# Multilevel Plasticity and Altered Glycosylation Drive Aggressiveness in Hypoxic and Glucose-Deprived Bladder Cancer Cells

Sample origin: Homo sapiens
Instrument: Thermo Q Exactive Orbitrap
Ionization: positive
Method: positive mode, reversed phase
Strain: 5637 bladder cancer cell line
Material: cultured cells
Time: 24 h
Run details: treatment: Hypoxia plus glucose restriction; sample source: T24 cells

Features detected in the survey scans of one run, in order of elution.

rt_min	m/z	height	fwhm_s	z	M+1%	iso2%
9.90	352.3206	3.3e5	7	-	-	-
9.90	747.5704	2.0e5	86	-	-	-
9.90	705.5244	1.4e5	96	-	-	-
9.90	702.5619	1.3e5	61	-	-	-
9.90	720.5515	1.1e5	84	1	41	-
9.90	716.5565	7.6e4	106	-	-	-
9.90	84.5090	5.6e4	62	-	-	-
9.90	206.0996	4.5e4	14	-	-	-
9.90	767.5735	4.4e4	8	-	-	-
9.90	255.2318	4.0e4	12	-	-	-
9.92	523.5068	5.7e4	65	-	-	-
9.92	206.1175	4.4e4	15	-	-	-
9.92	102.1557	4.2e4	31	-	-	-
9.95	753.4064	5.9e4	54	-	-	-
9.95	458.4718	4.4e4	7	-	-	-
9.97	499.5061	5.8e4	35	-	-	-
9.97	793.5901	5.7e4	41	-	-	-
9.97	307.2628	5.1e4	19	-	-	-
9.97	174.0670	4.9e4	18	-	-	-
9.97	102.1009	4.3e4	18	-	-	-
9.99	707.5398	2.7e5	124	-	-	-
9.99	283.2629	9.3e4	42	-	-	-
9.99	114.0848	7.6e4	95	-	-	-
9.99	102.1223	6.9e4	104	-	-	-
9.99	130.1507	5.9e4	58	-	-	-
10.01	149.1325	3.9e4	14	-	-	-
10.04	149.0347	7.3e4	37	-	-	-
10.04	331.0017	5.4e4	34	-	-	-
10.04	229.1992	5.3e4	57	-	-	-
10.06	301.2371	1.6e5	15	-	-	-
10.06	157.1047	5.3e4	70	-	-	-
10.06	125.0000	4.4e4	16	-	-	-
10.06	527.4339	4.4e4	7	-	-	-
10.06	796.6161	3.7e4	11	-	-	-
10.08	751.4080	1.4e5	118	-	-	-
10.08	770.6002	5.9e4	47	-	-	-
10.08	190.1223	4.8e4	22	-	-	-
10.10	136.0118	2.4e5	16	-	-	-
10.10	216.1594	1.6e5	5	-	-	-
10.10	198.1489	1.1e5	7	-	-	-
10.10	720.5872	7.8e4	85	-	-	-
10.10	529.5009	4.7e4	22	-	-	-
10.10	105.0703	4.3e4	14	-	-	-
10.10	742.5723	4.3e4	14	-	-	-
10.13	768.5870	2.1e5	80	-	-	-
10.13	746.6032	1.9e5	86	1	51	-
10.13	81.3944	8.9e4	76	-	-	-
10.13	183.1380	8.7e4	15	-	-	-
10.13	835.6012	8.3e4	80	1	72	-
10.13	812.6117	6.8e4	87	-	-	-
10.13	807.5701	6.7e4	81	-	-	-
10.13	748.5754	6.5e4	69	-	-	-
10.13	719.5753	5.6e4	42	-	-	-
10.13	84.2850	4.7e4	43	-	-	-
10.13	483.4080	4.5e4	8	-	-	-
10.15	766.5709	8.9e4	149	1	58	-
10.17	772.5826	2.4e5	193	1	48	-
10.17	745.5915	7.4e4	58	-	-	-
10.17	795.6059	5.6e4	75	-	-	-
10.17	554.5651	4.2e4	10	-	-	-
10.19	321.2058	1.6e5	5	-	-	-
10.19	775.6020	4.9e4	19	-	-	-
10.22	168.1383	5.0e4	22	-	-	-
10.22	558.5025	4.9e4	31	-	-	-
10.24	538.5343	1.1e5	124	-	-	-
10.24	769.5905	1.1e5	78	-	-	-
10.26	540.5498	7.9e4	153	-	-	-
10.26	174.1355	5.3e4	62	-	-	-
10.28	531.2739	2.6e5	5	-	-	-
10.28	548.3007	2.3e5	5	-	-	-
10.31	576.5493	8.1e4	122	-	-	-
10.33	546.5029	8.5e4	180	-	-	-
10.33	526.5343	6.2e4	92	-	-	-
10.33	150.0433	4.3e4	5	-	-	-
10.35	518.4720	1.1e5	159	-	-	-
10.35	165.1136	4.3e4	12	-	-	-
10.37	333.2996	1.1e5	9	-	-	-
10.37	550.5340	1.0e5	142	-	-	-
10.37	174.1420	7.7e4	39	-	-	-
10.40	271.1877	2.0e5	39	-	-	-
10.40	311.2577	1.1e5	16	-	-	-
10.40	562.5336	9.6e4	120	-	-	-
10.40	229.1408	5.1e4	11	-	-	-
10.40	198.1852	5.1e4	51	-	-	-
10.42	137.0197	3.2e5	36	-	-	-
10.42	680.4784	2.6e5	56	-	-	-
10.42	137.0186	1.6e5	15	-	-	-
10.42	498.5034	1.6e5	174	1	39	-
10.42	708.4178	1.1e5	5	-	-	-
10.42	512.5191	8.4e4	161	-	-	-
10.42	534.4588	6.1e4	11	-	-	-
10.42	189.1101	6.0e4	35	-	-	-
10.42	117.1101	5.7e4	73	-	-	-
10.42	549.4283	5.6e4	11	-	-	-
10.46	524.5186	1.3e5	180	-	-	-
10.46	495.4752	7.4e4	192	-	-	-
10.49	664.3929	1.2e5	5	-	-	-
10.49	190.1590	1.0e5	528	-	-	-
10.49	297.2788	6.8e4	22	-	-	-
10.51	259.1902	2.0e5	8	-	-	-
10.51	522.5033	1.8e5	163	1	31	-
10.51	536.5186	1.2e5	166	-	-	-
10.51	196.0249	4.9e4	11	-	-	-
10.53	510.5034	1.6e5	174	-	-	-
10.53	337.2349	1.5e5	8	-	-	-
10.53	548.5185	1.1e5	178	-	-	-
10.53	532.4875	9.9e4	180	-	-	-
10.53	564.5493	9.7e4	174	-	-	-
10.53	170.1732	9.3e4	307	-	-	-
10.53	194.0799	9.0e4	280	-	-	-
10.53	578.5649	7.0e4	105	-	-	-
10.53	566.5651	6.6e4	96	-	-	-
10.53	454.4405	5.2e4	16	-	-	-
10.53	514.4411	5.0e4	20	-	-	-
10.53	578.5869	4.8e4	9	-	-	-
10.55	403.3050	2.7e5	5	-	-	-
10.55	425.2870	2.6e5	5	-	-	-
10.55	136.0042	1.6e5	28	-	-	-
10.55	620.3665	1.4e5	5	-	-	-
10.55	150.0471	1.0e5	48	-	-	-
10.55	552.5496	1.0e5	155	-	-	-
10.55	174.1401	9.2e4	96	-	-	-
10.55	102.1339	6.9e4	61	-	-	-
10.55	177.1022	6.2e4	13	-	-	-
10.55	609.5449	5.2e4	16	-	-	-
10.58	506.4720	1.6e5	137	1	44	-
10.58	681.4815	1.3e5	58	-	-	-
10.58	137.1069	6.0e4	78	-	-	-
10.58	150.0309	5.5e4	17	-	-	-
10.60	798.4651	8.7e4	41	-	-	-
10.60	554.5650	4.4e4	17	-	-	-
10.62	354.3363	2.9e5	9	1	25	-
10.62	336.3257	1.2e5	8	-	-	-
10.62	521.4910	7.3e4	92	-	-	-
10.62	544.4875	6.2e4	120	-	-	-
10.62	597.5459	5.6e4	27	-	-	-
10.64	284.2945	2.7e5	7	-	-	-
10.64	150.0432	6.3e4	11	-	-	-
10.64	371.3154	5.6e4	42	-	-	-
10.64	543.4582	4.9e4	11	-	-	-
10.66	179.0718	2.2e5	316	-	-	-
10.66	482.4718	2.0e5	189	-	-	-
10.66	508.4876	1.8e5	185	1	42	-
10.66	492.4564	1.4e5	214	-	-	-
10.66	488.4250	9.5e4	314	-	-	-
10.66	117.0953	6.1e4	13	-	-	-
10.66	149.0128	5.7e4	7	-	-	-
10.66	604.5124	5.2e4	17	-	-	-
10.69	486.5037	9.8e4	140	-	-	-
10.69	174.1144	8.3e4	109	-	-	-
10.69	151.0368	6.8e4	35	-	-	-
10.69	460.3934	6.3e4	33	-	-	-
10.69	130.1506	6.1e4	19	-	-	-
10.69	190.1223	6.1e4	11	-	-	-
10.69	270.3153	6.0e4	21	-	-	-
10.69	114.0846	5.8e4	7	-	-	-
10.69	622.5078	5.2e4	19	-	-	-
10.71	752.4036	1.3e5	124	-	-	-
10.71	468.4563	1.0e5	209	-	-	-
10.71	180.0640	9.3e4	314	-	-	-
10.71	549.4282	6.3e4	13	-	-	-
10.71	174.1202	6.0e4	19	-	-	-
10.73	193.0875	2.1e5	345	-	-	-
10.73	626.2332	9.3e4	127	-	-	-
10.73	560.5182	7.6e4	108	-	-	-
10.73	150.0434	6.8e4	7	-	-	-
10.73	110.0604	6.5e4	120	-	-	-
10.73	91.0548	5.6e4	8	-	-	-
10.75	408.3082	3.3e5	5	-	-	-
10.75	175.1481	3.2e5	5	-	-	-
10.75	163.1481	2.8e5	5	-	-	-
10.75	494.4718	1.7e5	229	-	-	-
10.75	170.1539	1.3e5	19	-	-	-
10.75	534.5029	1.3e5	166	-	-	-
10.75	136.0332	1.1e5	21	-	-	-
10.75	504.4562	1.1e5	160	-	-	-
10.75	472.4877	1.1e5	102	-	-	-
10.75	147.1169	8.9e4	5	-	-	-
10.75	149.1326	8.9e4	21	-	-	-
10.75	486.4096	8.4e4	302	-	-	-
10.75	483.4750	8.2e4	157	-	-	-
10.75	497.4900	8.1e4	186	-	-	-
10.75	151.1118	6.5e4	102	-	-	-
10.75	493.4596	6.0e4	40	-	-	-
10.75	166.0487	5.4e4	21	-	-	-
10.78	214.1800	1.6e5	7	-	-	-
10.78	131.0858	1.0e5	7	-	-	-
10.78	908.2337	8.6e4	307	-	-	-
10.78	135.1173	7.1e4	20	-	-	-
10.78	164.1070	6.8e4	116	-	-	-
10.78	174.0663	5.9e4	50	-	-	-
10.80	313.2733	1.5e5	12	-	-	-
10.80	136.0356	1.1e5	16	-	-	-
10.82	175.0814	7.5e4	12	-	-	-
10.82	534.4574	7.0e4	15	-	-	-
10.82	174.0889	6.4e4	47	-	-	-
10.82	206.0997	6.1e4	51	-	-	-
10.82	178.1589	5.8e4	89	-	-	-
10.82	116.0708	5.7e4	16	-	-	-
10.82	580.5130	5.5e4	29	-	-	-
10.84	750.4046	2.8e5	117	-	-	-
10.84	537.1662	5.1e4	13	-	-	-
10.86	700.5705	1.9e5	13	1	41	-
10.86	256.2268	1.1e5	5	-	-	-
10.86	172.1525	7.9e4	397	-	-	-
10.86	130.1676	6.4e4	101	-	-	-
10.89	496.4207	1.5e5	7	-	-	-
10.89	144.1747	1.4e5	359	-	-	-
10.89	371.1009	1.3e5	5	-	-	-
10.89	474.4095	1.0e5	296	-	-	-
10.91	452.3944	1.6e5	5	-	-	-
10.91	408.3680	1.5e5	5	-	-	-
10.91	364.3417	9.9e4	5	-	-	-
10.91	303.2891	7.4e4	9	-	-	-
10.91	300.2016	5.2e4	12	-	-	-
10.93	136.0382	2.8e5	5	-	-	-
10.93	175.1481	2.8e5	7	-	-	-
10.93	163.1481	2.3e5	8	-	-	-
10.93	181.1586	2.3e5	11	-	-	-
10.93	227.1640	1.6e5	11	-	-	-
10.93	520.4875	1.5e5	172	-	-	-
10.93	633.5045	7.2e4	300	-	-	-
10.93	530.4720	7.0e4	125	-	-	-
10.93	256.1753	4.8e4	11	-	-	-
10.95	349.2371	3.3e5	13	1	25	-
10.95	98.0718	3.3e5	348	-	-	-
10.95	306.2425	9.1e4	314	-	-	-
10.95	485.4907	8.5e4	147	-	-	-
10.95	582.4778	8.4e4	175	-	-	-
10.95	105.0703	6.0e4	24	-	-	-
10.95	137.1325	6.0e4	25	-	-	-
10.95	164.1071	5.6e4	68	-	-	-
10.95	454.4401	5.4e4	9	-	-	-
10.97	596.4931	1.8e5	250	-	-	-
10.97	570.4777	1.1e5	245	-	-	-
10.97	452.4250	1.1e5	154	-	-	-
10.97	108.0448	8.0e4	353	-	-	-
10.97	111.0206	7.7e4	53	-	-	-
10.97	213.0231	7.4e4	189	-	-	-
10.97	85.0848	6.9e4	64	-	-	-
10.97	783.5695	5.6e4	12	-	-	-
11.00	172.1155	2.7e5	8	-	-	-
11.00	538.5096	2.4e5	299	-	-	-
11.00	464.4250	1.4e5	209	-	-	-
11.00	476.4251	1.3e5	310	-	-	-
11.00	470.4719	1.3e5	257	-	-	-
11.00	116.0531	1.0e5	181	-	-	-
11.00	184.0051	1.0e5	318	-	-	-
11.00	567.5132	7.1e4	213	-	-	-
11.00	150.0861	6.7e4	241	-	-	-
11.00	174.1893	5.6e4	19	-	-	-
11.00	139.0611	5.3e4	15	-	-	-
11.02	109.0110	1.8e5	308	-	-	-
11.02	570.5281	1.0e5	307	-	-	-
11.02	502.4409	8.0e4	316	-	-	-
11.02	147.9838	7.8e4	312	-	-	-
11.02	456.4563	7.7e4	146	-	-	-
11.02	536.5486	7.1e4	49	-	-	-
11.02	622.5077	7.1e4	280	-	-	-
11.02	150.0434	6.7e4	21	-	-	-
11.02	493.4599	5.9e4	17	-	-	-
11.04	123.0918	1.8e5	340	-	-	-
11.04	109.0764	1.6e5	321	-	-	-
11.04	606.5273	1.6e5	303	-	-	-
11.04	593.4739	1.4e5	288	-	-	-
11.04	458.4718	8.9e4	214	-	-	-
11.04	560.5475	6.7e4	39	-	-	-
11.04	521.4915	5.3e4	17	-	-	-
11.06	613.5365	1.5e5	304	-	-	-
11.06	578.5414	1.4e5	304	-	-	-
11.06	521.4740	1.4e5	203	-	-	-
11.06	521.5288	1.2e5	214	-	-	-
11.06	557.5282	1.0e5	292	-	-	-
11.06	561.5594	1.0e5	298	-	-	-
11.06	524.4947	9.4e4	288	-	-	-
11.06	447.3467	7.5e4	95	-	-	-
11.06	531.5126	6.1e4	36	-	-	-
11.06	477.4284	5.8e4	15	-	-	-
11.09	612.1614	1.7e5	9	1	57	33
11.09	214.0156	7.9e4	114	-	-	-
11.09	125.0599	6.5e4	13	-	-	-
11.11	188.1433	8.7e4	352	-	-	-
11.11	630.5267	8.6e4	306	-	-	-
11.11	567.4582	5.9e4	13	-	-	-
11.11	646.5566	5.6e4	25	-	-	-
11.11	110.0968	4.9e4	19	-	-	-
11.13	516.4562	7.8e4	173	-	-	-
11.13	149.9882	7.3e4	307	-	-	-
11.13	531.4582	6.2e4	84	-	-	-
11.13	611.5598	6.2e4	27	-	-	-
11.13	174.0664	5.9e4	24	-	-	-
11.13	705.5829	5.5e4	20	-	-	-
11.15	136.0376	3.3e5	13	-	-	-
11.15	683.4153	1.6e5	64	-	-	-
11.15	514.4825	7.8e4	31	-	-	-
11.15	758.2194	7.3e4	283	-	-	-
11.15	150.0433	6.3e4	9	-	-	-
11.15	135.0135	6.1e4	13	-	-	-
11.17	134.0636	3.2e5	348	-	-	-
11.17	569.4741	3.0e5	271	-	-	-
11.17	609.5050	3.0e5	307	-	-	-
11.17	525.5059	2.7e5	304	-	-	-
11.17	624.2349	2.4e5	114	1	58	-
11.17	649.4640	2.1e5	51	-	-	-
11.17	581.4741	1.9e5	289	-	-	-
11.17	484.4876	1.7e5	341	-	-	-
11.17	478.4409	1.2e5	171	-	-	-
11.17	480.4563	1.2e5	276	-	-	-
11.17	569.5289	1.1e5	299	-	-	-
11.17	543.4581	7.8e4	263	-	-	-
11.17	75.1005	6.4e4	40	-	-	-
11.17	465.4286	6.2e4	20	-	-	-
11.17	639.5517	5.9e4	15	-	-	-
11.17	649.5350	5.9e4	17	-	-	-
11.17	130.1196	5.2e4	13	-	-	-
11.17	475.4128	4.3e4	12	-	-	-
11.20	611.5208	3.0e5	307	1	44	-
11.20	170.0964	2.3e5	323	1	20	-
11.20	523.4901	2.3e5	304	-	-	-
11.20	533.4745	2.0e5	281	-	-	-
11.20	496.4874	1.8e5	254	-	-	-
11.20	621.5047	1.7e5	304	-	-	-
11.20	547.5446	1.6e5	300	-	-	-
11.20	625.5365	1.1e5	294	-	-	-
11.20	571.5454	1.0e5	300	-	-	-
11.20	769.5907	9.1e4	118	-	-	-
11.20	562.5334	8.5e4	41	-	-	-
11.20	552.5696	8.1e4	304	-	-	-
11.20	159.1572	7.3e4	393	-	-	-
11.20	812.6110	6.4e4	9	-	-	-
11.20	214.1260	6.3e4	32	-	-	-
11.20	151.0368	6.3e4	141	-	-	-
11.20	568.5141	5.9e4	9	-	-	-
11.20	500.4250	5.7e4	116	-	-	-
11.20	90.0919	5.6e4	21	-	-	-
11.20	560.5180	5.4e4	15	-	-	-
11.20	621.5444	5.2e4	23	-	-	-
11.22	598.5090	3.2e5	307	-	-	-
11.22	136.0613	2.0e5	21	-	-	-
11.22	607.4895	1.9e5	303	-	-	-
11.22	535.5445	1.6e5	296	-	-	-
11.22	533.5286	1.5e5	303	-	-	-
11.22	559.5444	1.4e5	294	-	-	-
11.22	183.0126	1.1e5	310	-	-	-
11.22	136.0319	1.0e5	39	-	-	-
11.22	564.5694	7.9e4	304	-	-	-
11.22	583.5457	6.7e4	280	-	-	-
11.22	116.0709	6.6e4	33	-	-	-
11.22	175.0813	5.9e4	67	-	-	-
11.22	174.1200	5.0e4	51	-	-	-
11.24	545.5288	1.3e5	302	-	-	-
11.24	462.4090	1.1e5	292	-	-	-
11.24	834.2374	8.9e4	295	-	-	-
11.24	701.5567	8.1e4	106	-	-	-
11.24	216.1746	7.8e4	287	-	-	-
11.24	910.2340	7.0e4	283	-	-	-
11.24	514.4412	5.5e4	48	-	-	-
11.26	89.0603	5.3e4	21	-	-	-
11.29	601.5374	3.0e5	302	1	49	-
11.29	682.4214	2.3e5	63	-	-	-
11.29	466.4408	1.2e5	166	-	-	-
11.29	526.5097	1.1e5	277	-	-	-
11.29	534.4779	9.1e4	197	-	-	-
11.29	579.5137	7.1e4	271	-	-	-
11.29	137.1325	5.8e4	13	-	-	-
11.29	134.0603	5.8e4	13	-	-	-
11.29	153.1274	5.7e4	9	-	-	-
11.29	498.4098	5.5e4	15	-	-	-
11.29	633.5429	5.1e4	27	-	-	-
11.31	619.4889	9.6e4	310	-	-	-
11.31	635.5200	9.1e4	310	-	-	-
11.31	555.4582	7.4e4	203	-	-	-
11.31	150.0433	5.8e4	12	-	-	-
11.31	130.1642	4.6e4	19	-	-	-
11.33	490.4407	1.0e5	209	-	-	-
11.33	592.5124	6.9e4	278	-	-	-
11.33	103.0951	6.6e4	17	-	-	-
11.33	121.0651	6.3e4	65	-	-	-
11.35	757.5547	9.4e4	224	-	-	-
11.35	684.4183	9.2e4	60	-	-	-
11.35	573.5612	8.0e4	307	-	-	-
11.35	558.5286	6.2e4	9	-	-	-
11.35	499.5063	5.5e4	20	-	-	-
11.35	716.5564	5.4e4	9	-	-	-
11.40	576.5700	6.9e4	78	-	-	-
11.40	123.0808	5.9e4	40	-	-	-
11.40	189.1101	4.5e4	8	-	-	-
11.42	136.0382	2.5e5	19	-	-	-
11.42	540.5256	1.7e5	303	-	-	-
11.42	147.0917	9.3e4	308	-	-	-
11.42	519.4573	5.0e4	11	-	-	-
11.42	139.0747	4.6e4	17	-	-	-
11.44	555.5129	7.9e4	284	-	-	-
11.44	176.1351	7.7e4	397	-	-	-
11.44	608.4931	7.7e4	291	-	-	-
11.44	206.0997	6.5e4	270	-	-	-
11.44	720.5510	6.0e4	98	-	-	-
11.44	835.6006	5.9e4	47	-	-	-
11.44	567.4581	5.1e4	16	-	-	-
11.46	545.4744	2.9e5	277	1	36	-
